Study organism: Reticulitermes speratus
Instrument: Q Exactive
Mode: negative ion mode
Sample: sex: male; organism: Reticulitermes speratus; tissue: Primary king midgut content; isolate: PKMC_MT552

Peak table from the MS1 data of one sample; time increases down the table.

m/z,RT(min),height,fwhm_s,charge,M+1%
229.9202,58.33,4.1e4,86,-,-
251.9822,58.33,3.2e4,88,-,-
346.9943,58.33,2.7e4,132,-,-
356.8766,58.33,2.6e4,21,-,-
482.7892,58.33,2.4e4,10,-,-
391.8172,58.33,2.3e4,33,-,-
326.1874,58.33,2.3e4,69,-,-
401.0441,58.37,2.9e4,93,-,-
482.8382,58.37,2.8e4,67,-,-
459.7816,58.37,2.0e4,50,-,-
246.8638,58.37,1.7e4,21,-,-
300.0041,58.37,1.6e4,62,-,-
299.8660,58.41,3.6e4,128,-,-
538.7696,58.41,2.8e4,48,-,-
231.9174,58.41,2.7e4,24,-,-
304.8694,58.41,2.7e4,132,-,-
279.9546,58.41,2.6e4,161,-,-
433.0777,58.41,2.4e4,65,-,-
238.9317,58.41,1.5e4,34,-,-
319.9233,58.45,4.2e4,38,-,-
443.9710,58.45,2.5e4,69,-,-
271.0073,58.45,2.4e4,113,-,-
283.9468,58.49,2.5e4,34,-,-
455.8618,58.49,2.1e4,119,-,-
236.9294,58.53,4.4e4,199,-,-
490.7542,58.53,2.8e4,88,-,-
446.9879,58.53,2.5e4,55,-,-
401.9246,58.53,2.4e4,79,-,-
243.1793,58.53,2.0e4,45,-,-
621.7295,58.57,4.0e4,149,-,-
357.9780,58.57,3.7e4,62,-,-
376.0222,58.57,3.2e4,114,-,-
551.8430,58.57,2.9e4,74,-,-
502.0824,58.57,2.3e4,21,-,-
362.9725,58.57,1.8e4,14,-,-
387.1145,58.57,1.7e4,17,-,-
261.8510,58.57,1.6e4,38,-,-
549.7479,58.57,1.5e4,17,-,-
289.9728,58.61,2.4e4,26,-,-
399.8540,58.61,2.1e4,26,-,-
